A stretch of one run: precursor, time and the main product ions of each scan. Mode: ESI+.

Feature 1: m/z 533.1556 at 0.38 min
MZ | Height
127.042 | 9.6
137.047 | 10.2
145.047 | 8.8
170.036 | 7.0
182.034 | 13.0
191.040 | 60.5
200.045 | 75.2
209.050 | 20.3
219.017 | 7.2
249.030 | 7.4
261.027 | 10.0
263.061 | 26.4
272.063 | 47.3
279.036 | 16.2
281.071 | 100.0
291.040 | 8.9
321.053 | 18.6
362.097 | 46.9

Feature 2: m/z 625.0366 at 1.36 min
MZ | Height
477.989 | 4.3
540.006 | 10.1
558.017 | 3.9
622.029 | 100.0
623.031 | 18.4

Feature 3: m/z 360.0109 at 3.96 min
MZ | Height
163.076 | 95.8
183.082 | 52.1
207.053 | 70.6
251.083 | 77.2
305.158 | 53.9
335.157 | 65.8
357.163 | 88.0
357.671 | 100.0

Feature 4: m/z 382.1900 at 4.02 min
MZ | Height
69.033 | 10.1
83.048 | 11.1
161.066 | 14.3
207.060 | 10.2
277.087 | 9.7
303.141 | 15.7
305.161 | 9.4
331.172 | 11.2
349.179 | 8.8
379.679 | 41.7
382.188 | 100.0

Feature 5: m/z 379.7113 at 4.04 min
MZ | Height
89.061 | 70.2
133.086 | 46.8
183.077 | 43.3
207.055 | 38.3
226.100 | 38.8
251.080 | 59.7
277.101 | 54.7
303.143 | 49.2
305.161 | 51.7
347.170 | 100.0
349.180 | 59.7
357.162 | 64.7

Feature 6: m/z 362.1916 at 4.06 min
MZ | Height
89.059 | 24.5
105.035 | 24.5
133.085 | 27.4
149.016 | 42.7
163.075 | 25.7
362.196 | 100.0

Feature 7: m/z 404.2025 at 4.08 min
MZ | Height
89.059 | 8.4
99.048 | 8.3
133.089 | 8.7
167.022 | 6.8
177.113 | 5.2
251.083 | 10.1
303.144 | 6.6
305.158 | 8.0
347.166 | 15.3
349.183 | 11.5
361.123 | 6.4
375.200 | 9.1
391.195 | 6.9
393.208 | 12.8
401.190 | 22.5
401.697 | 17.0
402.192 | 5.5
404.202 | 100.0

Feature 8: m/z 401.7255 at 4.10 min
MZ | Height
89.059 | 63.2
99.044 | 36.5
111.043 | 59.2
133.085 | 65.3
204.086 | 42.6
207.058 | 28.5
251.079 | 36.5
260.111 | 41.1
277.097 | 32.1
303.142 | 45.1
305.159 | 31.0
331.174 | 53.1
347.166 | 87.7
349.184 | 44.4
379.174 | 53.4
379.681 | 37.9
391.194 | 100.0
393.214 | 53.8

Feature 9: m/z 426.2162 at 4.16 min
MZ | Height
99.043 | 5.7
111.045 | 3.6
251.079 | 4.3
261.129 | 3.6
305.158 | 7.4
347.171 | 3.8
349.187 | 3.9
375.202 | 6.7
391.201 | 4.2
392.196 | 3.4
393.215 | 3.5
419.225 | 5.0
423.206 | 15.1
423.708 | 9.3
426.216 | 100.0

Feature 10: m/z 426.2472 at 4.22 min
MZ | Height
89.059 | 49.1
90.062 | 34.2
122.062 | 39.0
133.085 | 100.0
177.111 | 67.1
403.211 | 37.3

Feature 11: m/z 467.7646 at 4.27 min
MZ | Height
89.058 | 99.2
129.055 | 72.7
133.087 | 94.9
166.090 | 100.0
260.111 | 65.0
393.208 | 100.0

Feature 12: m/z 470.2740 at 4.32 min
MZ | Height
89.059 | 61.2
133.086 | 100.0

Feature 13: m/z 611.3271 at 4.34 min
MZ | Height
89.061 | 7.9
133.088 | 30.6
155.075 | 5.5
177.117 | 5.8
243.129 | 4.5
349.188 | 4.6
393.206 | 4.8
437.234 | 9.6
481.265 | 7.6
608.314 | 32.3
608.817 | 20.0
609.321 | 15.7
611.324 | 100.0

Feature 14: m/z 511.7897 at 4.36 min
MZ | Height
87.044 | 28.8
89.060 | 39.6
99.047 | 35.1
133.085 | 53.5
177.113 | 35.1
333.062 | 100.0
385.046 | 43.7
435.218 | 36.5

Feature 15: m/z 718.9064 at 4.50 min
MZ | Height
87.045 | 12.3
89.060 | 37.1
133.085 | 100.0
155.071 | 16.8
175.098 | 11.6
177.111 | 50.5
239.151 | 11.8
261.131 | 21.6
287.152 | 18.4
305.158 | 25.0
327.202 | 11.1
349.184 | 27.2
393.208 | 29.3
437.237 | 37.1
481.263 | 40.6
525.291 | 19.9
526.293 | 13.7
569.315 | 16.9

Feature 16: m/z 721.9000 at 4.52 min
MZ | Height
89.061 | 65.1
131.069 | 14.3
133.086 | 100.0
155.070 | 20.7
177.112 | 51.6
261.132 | 14.6
287.149 | 13.7
305.158 | 12.7
375.203 | 14.1
393.209 | 20.1
437.238 | 27.6
481.265 | 27.0
525.287 | 16.3
569.320 | 13.5
718.380 | 49.7
718.885 | 81.9
719.383 | 27.5
719.879 | 12.9

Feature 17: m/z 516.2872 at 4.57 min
MZ | Height
87.043 | 26.7
89.059 | 72.0
91.046 | 20.3
133.087 | 100.0
144.078 | 23.6
149.015 | 21.7
177.113 | 26.7
217.107 | 18.4
243.124 | 20.3
251.083 | 19.0
305.162 | 30.0
349.188 | 36.8
393.212 | 54.7
437.238 | 68.5
438.247 | 26.3
481.266 | 66.7
482.268 | 21.0
511.254 | 19.7

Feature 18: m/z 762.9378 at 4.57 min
MZ | Height
89.061 | 54.6
113.058 | 13.4
133.086 | 100.0
155.074 | 11.8
177.112 | 51.8
221.140 | 19.2
239.145 | 13.3
283.176 | 12.9
287.149 | 13.1
331.173 | 9.8
349.187 | 13.1
393.207 | 18.6
437.233 | 17.2
481.263 | 18.5
525.291 | 24.5
526.290 | 10.1
569.317 | 15.8
622.031 | 9.6

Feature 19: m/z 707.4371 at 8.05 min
MZ | Height
89.058 | 13.1
109.107 | 6.5
121.103 | 6.6
131.070 | 8.7
133.084 | 27.9
166.091 | 10.6
177.113 | 11.6
265.255 | 9.4
283.267 | 11.3
309.277 | 100.0
310.283 | 28.9
349.183 | 7.5
393.217 | 7.2
437.236 | 14.4
481.268 | 18.4
525.283 | 20.0
613.339 | 13.3
701.462 | 6.5

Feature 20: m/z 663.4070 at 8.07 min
MZ | Height
89.061 | 15.4
133.087 | 31.9
177.115 | 12.0
184.072 | 9.2
247.240 | 9.1
261.132 | 9.1
265.249 | 8.5
283.264 | 13.9
309.279 | 100.0
310.284 | 22.2
393.218 | 8.3
437.230 | 11.7
481.261 | 13.3
525.294 | 12.0
526.299 | 6.6
569.313 | 14.9
613.350 | 7.8
622.029 | 28.5

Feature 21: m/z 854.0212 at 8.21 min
MZ | Height
89.061 | 6.7
133.086 | 13.0
177.113 | 7.2
309.279 | 94.0
310.283 | 17.8
311.286 | 2.9
331.174 | 3.3
349.185 | 3.7
437.235 | 3.6
481.268 | 3.3
525.288 | 3.1
850.507 | 10.2
851.007 | 11.9
851.511 | 8.9
854.013 | 100.0

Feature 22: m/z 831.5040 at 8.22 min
MZ | Height
89.061 | 3.0
133.086 | 11.3
177.110 | 4.4
309.280 | 80.6
310.282 | 12.8
349.182 | 2.8
393.209 | 2.5
437.237 | 2.6
525.289 | 3.1
828.491 | 9.4
828.995 | 8.7
829.489 | 5.7
829.993 | 3.7
831.498 | 100.0

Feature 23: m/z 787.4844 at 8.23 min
MZ | Height
89.059 | 3.9
133.086 | 9.8
135.116 | 3.3
177.112 | 4.2
184.074 | 97.3
185.075 | 5.4
243.123 | 2.9
309.280 | 75.9
310.284 | 19.8
331.179 | 3.2
393.211 | 3.9
481.259 | 3.7
525.287 | 3.4
784.464 | 13.9
784.972 | 11.6
785.459 | 4.4
785.964 | 3.7
787.475 | 100.0

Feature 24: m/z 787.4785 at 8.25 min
MZ | Height
89.061 | 3.6
133.086 | 14.9
177.111 | 4.1
184.074 | 100.0
185.077 | 4.7
309.280 | 69.5
310.283 | 20.6
393.212 | 3.1
784.470 | 10.4
784.967 | 10.9
785.476 | 5.6
787.472 | 98.7

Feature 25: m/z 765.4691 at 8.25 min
MZ | Height
89.060 | 3.7
131.070 | 3.5
133.088 | 8.1
177.113 | 4.4
184.074 | 27.0
185.074 | 2.6
309.279 | 71.5
310.282 | 15.1
311.283 | 2.9
375.197 | 2.7
437.239 | 2.6
481.265 | 2.3
762.452 | 10.1
762.588 | 2.6
762.958 | 12.8
763.454 | 4.2
763.958 | 2.5
765.460 | 100.0

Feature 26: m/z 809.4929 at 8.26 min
MZ | Height
89.059 | 5.2
133.086 | 12.8
135.120 | 2.6
177.115 | 5.2
184.072 | 3.5
309.279 | 75.4
310.283 | 11.8
311.284 | 2.3
437.242 | 2.5
481.267 | 3.0
745.512 | 2.8
806.482 | 6.8
806.981 | 12.9
807.487 | 4.5
807.974 | 4.4
809.487 | 100.0

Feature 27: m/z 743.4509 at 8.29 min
MZ | Height
133.086 | 7.1
184.074 | 12.0
291.267 | 4.5
309.279 | 72.2
310.284 | 10.2
603.536 | 11.5
604.533 | 6.2
721.941 | 4.2
740.442 | 11.5
740.944 | 10.8
741.448 | 8.0
743.448 | 100.0

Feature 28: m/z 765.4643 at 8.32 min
MZ | Height
89.061 | 5.2
133.088 | 6.3
184.074 | 100.0
185.075 | 13.2
186.078 | 5.5
309.279 | 34.0
310.288 | 6.1
762.451 | 8.0
762.957 | 9.6
763.607 | 6.3
765.458 | 57.1

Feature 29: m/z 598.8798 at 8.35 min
MZ | Height
121.100 | 14.4
133.084 | 22.0
307.227 | 14.6
307.265 | 100.0
308.268 | 30.1
419.226 | 14.6
479.245 | 17.8

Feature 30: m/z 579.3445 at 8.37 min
MZ | Height
89.061 | 4.1
95.084 | 3.2
133.069 | 2.6
263.235 | 2.6
307.264 | 16.5
308.267 | 3.4
309.279 | 3.2
331.213 | 2.9
576.342 | 3.1
579.343 | 100.0

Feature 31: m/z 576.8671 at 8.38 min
MZ | Height
133.086 | 18.5
307.265 | 100.0
331.223 | 31.5
353.265 | 21.4

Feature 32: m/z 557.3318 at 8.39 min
MZ | Height
95.085 | 3.0
137.132 | 2.5
307.264 | 14.3
308.265 | 5.1
331.218 | 3.3
554.372 | 10.0
554.862 | 2.8
555.383 | 4.5
557.330 | 100.0

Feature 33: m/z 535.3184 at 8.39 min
MZ | Height
95.071 | 2.9
263.235 | 3.3
307.263 | 15.5
308.259 | 5.1
532.809 | 4.7
535.320 | 100.0

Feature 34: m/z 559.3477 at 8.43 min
MZ | Height
133.084 | 4.6
307.265 | 11.3
308.264 | 3.0
337.108 | 3.2
556.330 | 3.0
556.836 | 2.5
557.336 | 11.1
559.344 | 100.0

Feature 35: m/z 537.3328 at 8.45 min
MZ | Height
307.264 | 15.5
308.264 | 3.9
331.216 | 4.2
349.186 | 2.7
534.328 | 5.7
535.327 | 4.2
535.831 | 3.3
537.332 | 100.0

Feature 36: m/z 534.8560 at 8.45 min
MZ | Height
95.085 | 22.9
107.088 | 30.1
133.082 | 20.8
203.053 | 29.1
307.262 | 100.0
308.267 | 39.5

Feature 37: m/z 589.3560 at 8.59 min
MZ | Height
283.263 | 26.3
284.267 | 5.1
309.274 | 3.3
558.006 | 5.9
587.556 | 8.1
589.356 | 100.0

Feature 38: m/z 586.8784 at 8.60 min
MZ | Height
89.061 | 12.0
283.264 | 100.0
284.266 | 24.2
309.277 | 11.6
558.018 | 40.4
583.392 | 22.1
583.897 | 21.6
584.404 | 10.1

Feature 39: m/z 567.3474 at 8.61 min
MZ | Height
282.281 | 4.9
283.267 | 40.2
284.271 | 10.3
309.279 | 3.2
310.316 | 4.6
564.837 | 2.5
567.347 | 100.0

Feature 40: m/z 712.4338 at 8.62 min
MZ | Height
99.048 | 1.6
133.087 | 1.5
184.070 | 1.4
306.284 | 1.5
309.237 | 1.7
309.282 | 38.4
310.283 | 8.9
709.927 | 1.5
712.434 | 100.0

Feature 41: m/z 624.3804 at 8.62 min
MZ | Height
477.993 | 3.8
540.009 | 10.2
558.020 | 3.2
622.033 | 100.0

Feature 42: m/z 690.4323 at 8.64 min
MZ | Height
89.062 | 1.3
109.104 | 1.7
111.047 | 1.0
133.091 | 2.0
144.080 | 1.4
184.079 | 1.6
309.217 | 1.2
309.287 | 33.4
310.288 | 7.9
337.115 | 4.7
339.230 | 1.1
437.244 | 1.1
481.279 | 1.1
523.293 | 1.1
569.326 | 1.6
687.938 | 1.6
690.433 | 100.0

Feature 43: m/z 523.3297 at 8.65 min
MZ | Height
270.332 | 6.8
283.271 | 29.5
284.271 | 11.2
339.230 | 13.7
357.239 | 7.9
523.328 | 100.0

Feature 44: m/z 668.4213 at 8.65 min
MZ | Height
133.087 | 2.0
265.262 | 1.0
309.286 | 27.9
310.289 | 4.8
567.315 | 0.8
622.044 | 5.2
623.049 | 0.9
665.410 | 1.0
665.919 | 0.8
668.419 | 100.0

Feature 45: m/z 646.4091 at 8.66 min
MZ | Height
133.090 | 0.9
265.259 | 1.0
309.288 | 25.7
310.291 | 5.3
643.401 | 1.7
643.904 | 1.4
646.407 | 100.0

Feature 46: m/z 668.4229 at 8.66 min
MZ | Height
89.063 | 2.8
109.105 | 1.5
133.090 | 1.9
177.117 | 2.6
265.260 | 1.7
309.254 | 2.4
309.289 | 45.5
310.292 | 8.0
337.114 | 1.5
437.248 | 1.5
621.981 | 1.5
622.047 | 8.3
623.044 | 2.2
665.414 | 1.6
665.923 | 1.4
668.423 | 100.0

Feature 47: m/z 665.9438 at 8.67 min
MZ | Height
123.120 | 4.6
133.090 | 4.0
144.087 | 4.5
309.288 | 100.0
310.292 | 26.0
311.291 | 4.6
349.195 | 3.6
393.219 | 4.2
622.045 | 38.0
623.042 | 4.2
624.395 | 4.8

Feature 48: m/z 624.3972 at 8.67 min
MZ | Height
309.287 | 5.8
478.004 | 4.1
540.020 | 10.2
558.031 | 3.6
622.046 | 100.0
624.394 | 22.1

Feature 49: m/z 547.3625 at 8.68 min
MZ | Height
119.088 | 18.5
133.070 | 5.0
263.138 | 5.2
283.272 | 23.8
284.274 | 7.6
545.343 | 4.4
545.420 | 6.9
547.361 | 100.0

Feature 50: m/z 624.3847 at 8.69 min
MZ | Height
309.282 | 4.6
477.995 | 4.5
540.012 | 10.3
558.024 | 3.8
622.036 | 100.0
624.384 | 17.2

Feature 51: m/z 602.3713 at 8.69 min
MZ | Height
133.088 | 1.2
309.283 | 26.6
310.286 | 6.7
311.292 | 0.9
599.360 | 1.4
599.869 | 1.0
602.371 | 100.0

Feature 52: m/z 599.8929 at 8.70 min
MZ | Height
133.087 | 7.1
309.283 | 100.0
310.286 | 25.3
435.229 | 3.3

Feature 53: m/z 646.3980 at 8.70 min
MZ | Height
89.060 | 3.2
133.088 | 9.8
144.076 | 5.5
166.096 | 4.8
177.110 | 5.5
188.105 | 3.3
309.283 | 100.0
310.286 | 21.1
311.289 | 3.9
393.213 | 4.7
437.239 | 4.4
580.863 | 5.2
646.397 | 23.2

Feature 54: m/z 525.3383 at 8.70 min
MZ | Height
149.012 | 3.8
184.074 | 4.5
283.268 | 17.1
340.231 | 4.1
357.233 | 4.1
522.603 | 100.0
523.356 | 4.8
523.607 | 43.5
523.825 | 4.2
525.338 | 25.7

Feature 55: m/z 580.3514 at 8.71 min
MZ | Height
99.044 | 1.0
133.085 | 0.7
309.279 | 24.8
310.283 | 6.3
311.285 | 0.8
435.224 | 0.8
577.343 | 1.3
577.845 | 1.4
578.346 | 0.8
580.351 | 100.0

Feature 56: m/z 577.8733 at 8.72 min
MZ | Height
99.044 | 3.3
133.086 | 5.7
309.280 | 100.0
310.283 | 22.5
311.289 | 3.2

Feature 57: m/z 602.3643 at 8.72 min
MZ | Height
89.061 | 3.4
133.087 | 8.9
177.114 | 3.3
309.280 | 93.1
310.282 | 15.6
599.358 | 3.2
602.363 | 100.0

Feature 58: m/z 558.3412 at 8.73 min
MZ | Height
89.060 | 1.0
133.087 | 1.1
265.254 | 0.9
309.279 | 23.6
310.282 | 5.3
555.331 | 1.3
555.828 | 2.0
558.338 | 100.0

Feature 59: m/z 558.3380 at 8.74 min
MZ | Height
89.060 | 1.3
121.100 | 0.9
133.086 | 0.9
309.279 | 26.0
310.283 | 6.3
311.282 | 1.1
391.192 | 0.9
521.256 | 0.8
555.331 | 2.1
555.836 | 1.2
558.338 | 100.0

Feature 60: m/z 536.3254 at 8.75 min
MZ | Height
89.059 | 0.8
121.100 | 0.8
133.084 | 1.1
135.116 | 0.9
265.256 | 0.9
309.280 | 25.6
310.282 | 5.4
311.287 | 1.2
533.315 | 1.7
533.820 | 1.1
536.325 | 100.0

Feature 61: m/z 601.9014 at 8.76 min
MZ | Height
89.060 | 3.1
133.086 | 11.5
144.078 | 4.6
177.114 | 3.7
309.280 | 100.0
310.282 | 21.1

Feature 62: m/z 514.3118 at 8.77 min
MZ | Height
89.060 | 1.4
99.043 | 1.8
133.083 | 1.9
309.280 | 43.3
310.283 | 10.2
511.307 | 4.2
511.806 | 2.5
512.304 | 1.7
514.311 | 100.0

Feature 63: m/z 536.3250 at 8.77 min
MZ | Height
133.084 | 6.9
309.281 | 93.3
310.283 | 16.9
536.323 | 100.0

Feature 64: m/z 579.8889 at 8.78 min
MZ | Height
89.061 | 3.9
133.087 | 5.5
144.078 | 5.7
177.112 | 4.0
265.256 | 4.2
309.280 | 100.0
310.279 | 21.8
311.292 | 3.8
349.182 | 3.6
437.238 | 3.0

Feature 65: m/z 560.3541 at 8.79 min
MZ | Height
133.086 | 1.8
144.078 | 1.0
309.280 | 25.8
310.282 | 6.4
311.288 | 0.9
349.184 | 1.5
393.208 | 1.1
437.235 | 0.9
557.347 | 1.5
558.340 | 2.2
558.840 | 0.8
560.354 | 100.0

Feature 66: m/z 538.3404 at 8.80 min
MZ | Height
89.061 | 1.5
133.086 | 1.9
177.113 | 1.3
265.255 | 1.1
309.279 | 33.3
310.284 | 8.7
349.183 | 1.4
535.328 | 1.6
536.328 | 2.2
538.340 | 100.0

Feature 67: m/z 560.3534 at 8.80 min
MZ | Height
133.085 | 1.1
144.077 | 1.0
177.114 | 0.9
265.252 | 1.3
309.280 | 29.9
310.285 | 6.8
311.284 | 1.5
349.183 | 1.3
393.214 | 1.3
437.236 | 1.8
557.340 | 1.6
558.339 | 5.3
558.839 | 4.7
560.354 | 100.0

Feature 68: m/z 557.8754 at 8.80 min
MZ | Height
89.060 | 6.9
121.102 | 3.3
133.084 | 6.5
177.112 | 3.3
265.245 | 3.7
309.279 | 100.0
310.284 | 25.6
311.285 | 4.3
349.183 | 4.6
393.209 | 4.7

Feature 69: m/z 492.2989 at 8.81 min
MZ | Height
121.088 | 3.0
121.101 | 4.0
133.085 | 5.2
309.280 | 100.0
310.284 | 22.0
489.787 | 3.1
492.299 | 35.8

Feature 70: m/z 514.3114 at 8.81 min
MZ | Height
89.059 | 6.2
109.102 | 3.2
133.085 | 7.4
149.133 | 3.2
309.280 | 100.0
310.283 | 22.4
393.211 | 3.2
514.314 | 3.1

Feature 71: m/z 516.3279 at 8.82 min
MZ | Height
95.086 | 0.9
121.101 | 1.8
133.088 | 2.0
135.118 | 1.1
265.254 | 1.2
309.280 | 31.1
310.283 | 7.2
311.289 | 1.3
349.182 | 1.0
513.321 | 1.9
513.820 | 1.3
514.315 | 1.9
516.328 | 100.0

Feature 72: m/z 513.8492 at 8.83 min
MZ | Height
95.086 | 3.4
121.100 | 4.0
133.088 | 3.5
135.118 | 3.5
265.251 | 5.0
309.279 | 100.0
310.283 | 21.9
311.284 | 3.2

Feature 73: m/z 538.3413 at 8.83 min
MZ | Height
309.280 | 54.9
310.283 | 10.3
524.315 | 4.0
536.323 | 36.8
536.828 | 26.0
538.338 | 100.0

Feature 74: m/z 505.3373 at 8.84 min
MZ | Height
89.059 | 7.6
95.086 | 6.6
121.104 | 4.1
133.085 | 5.5
135.116 | 3.7
309.281 | 100.0
310.283 | 30.6
311.292 | 4.2
349.188 | 4.6

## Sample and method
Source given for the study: food metagenome
Instrument: maXis
This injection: method: C18 reverse phase UHPLC, ESI positive, Bruker maXis impact HD; material: Cheesecake; extract: ethanol-water (19:1); setting: solid material, frozen
Title: GFOP - Food - Beverage - Data set 1
